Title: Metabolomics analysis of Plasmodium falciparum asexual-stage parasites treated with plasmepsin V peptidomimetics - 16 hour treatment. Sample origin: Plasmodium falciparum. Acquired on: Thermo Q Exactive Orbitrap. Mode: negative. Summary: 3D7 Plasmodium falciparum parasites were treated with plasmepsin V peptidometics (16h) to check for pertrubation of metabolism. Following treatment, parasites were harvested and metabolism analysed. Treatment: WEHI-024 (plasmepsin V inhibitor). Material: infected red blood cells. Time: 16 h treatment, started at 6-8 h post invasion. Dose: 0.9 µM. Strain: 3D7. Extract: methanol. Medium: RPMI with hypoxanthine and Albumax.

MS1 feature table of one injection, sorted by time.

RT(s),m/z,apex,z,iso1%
171,633.800,4.8e4,-,-
172,228.908,8.9e4,-,-
172,853.755,6.9e4,-,-
172,783.464,6.8e4,-,-
172,235.170,5.3e4,-,-
172,932.695,5.3e4,-,-
173,979.345,9.5e4,-,-
173,864.732,8.2e4,-,-
173,762.485,6.3e4,-,-
173,157.051,5.5e4,-,-
174,188.922,1.2e5,-,-
174,928.719,8.4e4,-,-
174,122.958,7.4e4,-,-
174,732.430,7.0e4,-,-
174,100.979,6.9e4,-,-
175,100.997,7.4e4,-,-
175,661.451,6.1e4,-,-
175,820.783,6.0e4,-,-
175,767.749,5.5e4,-,-
176,747.791,9.9e4,-,-
176,580.815,7.4e4,-,-
176,1001.335,7.1e4,-,-
176,91.639,8.7e4,-,-
176,100.974,8.4e4,-,-
176,1056.655,8.2e4,-,-
177,297.153,5.9e4,-,-
178,866.720,1.2e5,-,-
178,124.972,9.6e4,-,-
178,746.756,9.2e4,-,-
178,758.771,8.3e4,-,-
178,560.317,8.1e4,-,-
178,683.774,6.4e4,3,89
178,898.208,6.4e4,-,-
179,717.447,7.3e4,-,-
179,100.996,6.7e4,-,-
179,1071.978,6.5e4,-,-
180,633.297,7.1e4,-,-
180,702.794,6.9e4,-,-
181,855.729,1.1e5,-,-
181,886.727,1.0e5,-,-
181,736.799,9.0e4,-,-
181,557.842,8.1e4,-,-
182,979.346,7.4e4,-,-
182,825.062,6.6e4,-,-
182,939.704,6.5e4,-,-
182,842.766,6.2e4,-,-
182,233.155,5.3e4,-,-
182,288.156,4.7e4,-,-
183,860.049,1.3e5,-,-
183,100.979,6.7e4,-,-
183,599.834,6.5e4,-,-
184,146.980,8.5e4,-,-
184,919.702,6.8e4,-,-
184,719.431,5.4e4,-,-
184,228.977,5.1e4,-,-
185,610.825,1.3e5,-,-
185,686.280,1.2e5,-,-
185,188.909,1.1e5,-,-
185,112.986,7.0e4,-,-
185,188.962,6.6e4,-,-
185,931.194,6.2e4,-,-
186,208.954,1.3e5,-,-
186,313.918,1.1e5,-,-
186,100.974,6.9e4,-,-
187,873.381,1.3e5,-,-
187,171.066,5.6e4,-,-
187,379.890,5.2e4,-,-
187,579.276,5.2e4,-,-
188,694.809,9.2e4,-,-
188,96.970,5.7e4,-,-
188,700.484,5.3e4,-,-
189,101.989,1.2e5,-,-
189,1049.987,8.0e4,-,-
189,966.015,7.9e4,-,-
189,334.918,4.8e4,-,-
190,719.766,1.1e5,-,-
190,188.925,9.9e4,-,-
190,206.047,7.8e4,-,-
190,972.684,6.6e4,-,-
190,992.690,5.6e4,-,-
190,220.147,5.4e4,-,-
190,689.453,5.4e4,-,-
191,833.746,1.3e5,-,-
191,557.295,9.5e4,-,-
191,878.211,6.9e4,-,-
191,228.969,6.8e4,-,-
192,663.806,1.3e5,-,-
192,508.837,8.2e4,-,-
192,864.731,7.8e4,-,-
192,141.982,6.8e4,-,-
192,838.397,6.8e4,-,-
192,984.176,6.6e4,-,-
192,547.827,6.0e4,1,51
192,185.112,6.0e4,-,-
192,1056.653,5.7e4,-,-
192,163.964,5.5e4,-,-
193,716.790,9.3e4,-,-
193,290.030,5.8e4,-,-
193,130.087,5.7e4,-,-
194,838.061,1.5e5,-,-
194,1116.642,8.2e4,-,-
194,789.782,7.8e4,-,-
194,898.212,6.5e4,-,-
194,979.343,6.1e4,-,-
195,246.942,2.7e5,-,-
195,188.972,1.2e5,-,-
195,495.293,1.1e5,-,-
195,739.262,1.0e5,-,-
195,1085.309,8.6e4,-,-
195,758.771,7.9e4,-,-
195,860.383,6.5e4,-,-
196,188.922,1.2e5,-,-
196,228.908,9.3e4,-,-
196,825.227,9.1e4,-,-
196,100.979,7.3e4,-,-
196,273.925,6.6e4,-,-
197,895.368,1.2e5,-,-
197,122.958,8.3e4,-,-
197,115.076,7.8e4,-,-
197,560.818,6.2e4,-,-
198,813.737,1.1e5,-,-
198,1003.670,9.1e4,-,-
198,188.962,6.7e4,-,-
198,227.202,6.0e4,-,-
198,105.936,5.3e4,-,-
199,188.906,1.0e5,-,-
199,124.972,9.4e4,-,-
199,91.639,8.0e4,-,-
199,168.962,7.3e4,-,-
199,772.747,7.0e4,-,-
199,100.973,6.7e4,-,-
199,1120.633,6.6e4,-,-
199,928.718,6.2e4,-,-
199,708.273,5.5e4,-,-
199,206.912,5.1e4,-,-
200,767.417,1.7e5,-,-
200,188.957,1.2e5,-,-
200,188.968,1.0e5,-,-
200,495.841,1.0e5,-,-
200,122.950,7.5e4,-,-
200,683.819,7.4e4,-,-
200,719.096,6.4e4,-,-
200,682.124,6.0e4,-,-
200,580.817,5.7e4,-,-
200,768.085,5.7e4,-,-
201,739.762,8.1e4,-,-
201,783.465,6.3e4,-,-
201,820.782,6.0e4,-,-
201,919.701,5.0e4,-,-
202,122.984,1.2e5,-,-
202,100.998,1.0e5,-,-
202,817.398,8.9e4,-,-
202,738.112,7.4e4,-,-
203,772.247,1.0e5,-,-
203,648.119,8.3e4,-,-
203,122.977,7.0e4,-,-
203,906.735,6.5e4,-,-
203,504.860,6.2e4,-,-
203,142.982,5.5e4,-,-
203,694.809,8.7e4,-,-
203,666.782,7.8e4,-,-
203,811.763,6.4e4,-,-
203,1037.658,5.7e4,-,-
204,758.777,9.7e4,-,-
204,652.820,7.4e4,-,-
204,661.453,6.4e4,-,-
205,800.771,8.7e4,-,-
205,1071.979,6.6e4,-,-
205,129.056,5.5e4,-,-
206,188.954,9.8e4,-,-
206,122.958,6.9e4,-,-
206,193.123,5.3e4,-,-
207,736.797,1.0e5,-,-
207,547.827,4.7e4,-,-
208,122.953,8.6e4,-,-
208,579.276,5.2e4,-,-
210,288.156,6.9e4,-,-
211,522.868,9.8e4,-,-
212,165.019,1.8e5,-,-
212,1009.750,1.6e5,-,-
213,1022.459,1.8e5,-,-
213,493.336,1.2e5,-,-
213,87.618,1.1e5,-,-
213,569.266,1.0e5,-,-
213,154.088,9.8e4,-,-
213,490.306,9.7e4,-,-
214,880.509,1.7e5,-,-
214,751.531,1.5e5,-,-
214,679.507,1.5e5,-,-
214,962.478,1.4e5,-,-
214,93.175,1.3e5,-,-
215,720.474,2.9e5,-,-
215,914.481,2.0e5,-,-
216,942.510,2.3e5,-,-
216,798.539,1.9e5,-,-
216,596.473,1.8e5,-,-
216,846.533,1.0e5,-,-
217,985.750,2.8e5,-,-
217,693.451,2.5e5,-,-
217,89.837,2.4e5,-,-
